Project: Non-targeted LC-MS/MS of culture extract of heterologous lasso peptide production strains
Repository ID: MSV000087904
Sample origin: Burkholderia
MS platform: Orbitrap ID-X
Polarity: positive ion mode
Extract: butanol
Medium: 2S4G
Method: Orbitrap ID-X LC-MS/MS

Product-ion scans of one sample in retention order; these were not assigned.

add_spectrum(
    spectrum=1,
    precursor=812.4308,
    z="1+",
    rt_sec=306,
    mz=[127.0862,143.1175,155.0811,240.1343,258.1445,302.1502,339.2022,359.1716,456.2242,812.4299],
    h=[78,106,112,169,56,638,59,192,1000,163]
)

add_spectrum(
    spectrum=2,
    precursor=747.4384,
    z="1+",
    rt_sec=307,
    mz=[86.0977,110.0731,120.0828,171.0795,318.1514,491.3052,506.2706,537.3123,604.3908,650.3979],
    h=[533,300,490,493,519,731,315,728,861,1000]
)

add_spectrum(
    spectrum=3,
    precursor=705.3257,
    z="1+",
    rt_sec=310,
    mz=[120.0826,125.0729,245.1179,256.1489,284.1451,285.1481,330.1876,430.2173,431.2205,432.2232],
    h=[678,438,808,485,674,763,401,451,980,1000]
)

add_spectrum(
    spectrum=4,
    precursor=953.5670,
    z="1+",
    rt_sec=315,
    mz=[169.1348,197.1301,294.1844,407.2701,494.3020,636.4143,664.4094,769.4527,848.5317,953.5585],
    h=[98,76,279,208,75,87,105,1000,97,271]
)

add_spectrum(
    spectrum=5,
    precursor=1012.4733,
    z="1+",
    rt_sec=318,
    mz=[171.0753,353.2161,541.2213,594.3190,660.3262,717.3108,745.3068,984.4641,994.4469,1012.4680],
    h=[120,152,143,115,143,203,201,269,148,1000]
)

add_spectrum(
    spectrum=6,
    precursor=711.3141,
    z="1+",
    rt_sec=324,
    mz=[84.0819,350.1566,376.1374,394.0594,394.0853,394.1477,459.2117,575.3094],
    h=[41,82,105,31,42,1000,52,704]
)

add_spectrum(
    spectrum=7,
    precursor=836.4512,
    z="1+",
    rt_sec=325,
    mz=[171.0762,211.1804,229.1547,286.1769,353.2184,399.2250,410.2412,523.2878,580.3094,836.4500],
    h=[140,205,773,134,121,1000,204,82,100,373]
)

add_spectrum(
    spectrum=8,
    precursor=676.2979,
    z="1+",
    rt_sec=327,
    mz=[84.0803,107.0485,192.0774,234.1231,244.1075,302.1499,397.1505,448.2342,574.2646,584.2500],
    h=[93,67,57,52,52,76,122,669,46,1000]
)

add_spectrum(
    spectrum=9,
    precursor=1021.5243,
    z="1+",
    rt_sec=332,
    mz=[150.0911,217.1335,229.1546,286.1765,313.1550,341.1497,383.2295,585.2704,627.3497,967.4896],
    h=[124,105,565,188,535,621,1000,354,538,141]
)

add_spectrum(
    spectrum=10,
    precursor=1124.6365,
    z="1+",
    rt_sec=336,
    mz=[120.0807,217.1340,245.1290,342.1819,427.2719,455.2668,583.3256,781.4620,926.4997,1124.6342],
    h=[144,130,141,242,135,240,474,441,1000,300]
)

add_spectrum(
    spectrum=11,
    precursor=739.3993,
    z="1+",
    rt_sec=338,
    mz=[86.0977,143.0839,171.0794,284.1663,313.1935,341.1889,424.2281,470.2338,626.3265,711.4167],
    h=[538,304,1000,486,367,462,378,625,337,563]
)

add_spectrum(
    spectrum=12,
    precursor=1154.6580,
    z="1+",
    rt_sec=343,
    mz=[254.1497,256.1444,257.1243,284.1395,383.2085,385.2454,511.2660,657.3352,880.5284,1154.6449],
    h=[272,168,133,405,207,103,130,1000,135,193]
)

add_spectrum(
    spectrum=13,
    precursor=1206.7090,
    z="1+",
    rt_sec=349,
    mz=[141.1020,169.0970,294.1819,407.2664,438.2722,636.4078,664.4030,769.4453,1050.6180,1206.7052],
    h=[64,113,139,118,56,58,76,1000,134,259]
)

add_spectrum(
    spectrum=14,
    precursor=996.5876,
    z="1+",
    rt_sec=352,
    mz=[240.0976,256.1443,284.1397,370.2090,383.2087,388.2195,511.2660,639.3243,770.4182,996.5782],
    h=[123,405,893,174,331,125,244,146,1000,270]
)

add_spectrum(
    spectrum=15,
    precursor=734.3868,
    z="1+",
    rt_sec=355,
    mz=[120.0826,127.0886,155.0840,217.1377,245.1331,302.1562,313.1610,410.2164,467.2380,569.3204],
    h=[403,1000,557,417,271,318,248,473,410,153]
)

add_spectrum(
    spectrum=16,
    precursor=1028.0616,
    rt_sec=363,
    mz=[317.2263,335.2365,336.2400,353.2468,460.2513,478.2614,479.2648,496.2720,497.2755,514.2823],
    h=[187,752,156,309,518,839,224,1000,275,333]
)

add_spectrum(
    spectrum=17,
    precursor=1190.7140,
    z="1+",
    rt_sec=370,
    mz=[169.0975,197.1288,294.1824,396.2265,407.2677,494.2993,509.3101,682.4156,963.5901,1190.7085],
    h=[75,48,103,49,96,50,107,1000,96,160]
)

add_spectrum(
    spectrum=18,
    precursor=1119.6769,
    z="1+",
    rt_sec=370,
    mz=[141.1019,169.0969,197.1279,294.1815,325.1867,407.2662,438.2716,682.4128,963.5848,1119.6691],
    h=[60,107,53,118,54,126,61,1000,119,160]
)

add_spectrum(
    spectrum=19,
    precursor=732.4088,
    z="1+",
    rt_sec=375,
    mz=[84.0825,86.0982,120.0834,159.0954,183.1536,211.1494,219.1548,300.2000,486.2841,591.5493],
    h=[156,314,157,783,747,618,174,1000,288,178]
)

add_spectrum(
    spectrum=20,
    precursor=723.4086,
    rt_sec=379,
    mz=[84.0820,86.0977,129.1042,164.1099,184.1154,220.1738,237.2007,263.1807,459.3059,587.4028],
    h=[554,161,197,132,271,323,1000,120,585,333]
)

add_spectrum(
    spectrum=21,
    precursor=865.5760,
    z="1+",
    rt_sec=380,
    mz=[294.1816,296.1608,381.2505,409.2455,494.3338,522.3283,621.3976,653.4231,734.4810,865.5748],
    h=[86,130,71,172,70,129,97,1000,87,62]
)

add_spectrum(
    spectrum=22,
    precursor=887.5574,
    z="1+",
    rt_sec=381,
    mz=[502.3018,548.3083,615.3870,617.3656,661.3931,728.4705,730.4496,774.4761,843.5345,887.5597],
    h=[38,35,42,45,112,57,61,285,40,1000]
)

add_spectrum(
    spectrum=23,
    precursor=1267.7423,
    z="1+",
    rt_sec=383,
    mz=[183.1128,254.1497,256.1446,284.1395,285.1423,383.2087,385.2445,770.4181,771.4213,881.5314],
    h=[160,316,240,497,153,208,136,580,1000,159]
)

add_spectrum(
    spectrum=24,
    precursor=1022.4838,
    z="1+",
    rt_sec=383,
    mz=[136.0768,199.1094,227.1050,284.1279,419.1981,545.2122,562.2217,563.2242,995.4991,1005.4875],
    h=[620,615,1000,892,677,583,707,508,786,901]
)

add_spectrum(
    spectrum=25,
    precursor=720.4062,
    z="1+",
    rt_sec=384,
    mz=[84.0819,86.0976,171.0784,192.1048,244.1325,338.2115,435.2668,575.3433,621.3495,628.3085],
    h=[167,68,57,55,55,113,716,146,1000,64]
)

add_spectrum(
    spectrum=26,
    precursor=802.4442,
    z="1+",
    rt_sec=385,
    mz=[120.0816,199.1092,227.1050,342.1331,392.1342,455.2191,462.2731,524.2361,774.4191,802.4365],
    h=[291,196,329,1000,211,395,336,204,199,833]
)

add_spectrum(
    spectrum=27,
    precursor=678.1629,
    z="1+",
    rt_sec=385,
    mz=[84.0802,325.9506,390.1116,414.0513,426.0514,433.1180,454.0455,524.1349,542.1454,678.1602],
    h=[64,117,79,184,293,75,440,182,1000,144]
)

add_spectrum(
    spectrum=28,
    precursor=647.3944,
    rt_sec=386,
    mz=[86.0961,126.0216,132.1016,208.0637,209.1325,227.1431,319.2422,337.2527,462.2676,480.2779],
    h=[73,158,65,72,73,90,179,481,1000,180]
)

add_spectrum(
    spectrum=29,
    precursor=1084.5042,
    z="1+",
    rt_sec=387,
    mz=[500.1543,515.1802,516.1864,533.1891,536.1761,551.1999,1048.4775],
    h=[47,172,30,501,44,1000,34]
)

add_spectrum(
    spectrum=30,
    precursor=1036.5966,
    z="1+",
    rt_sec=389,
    mz=[337.2530,338.2565,339.2599,462.2676,463.2708,464.2690,465.2697,466.2714,482.2793,483.2811],
    h=[349,461,240,315,627,999,1000,423,228,258]
)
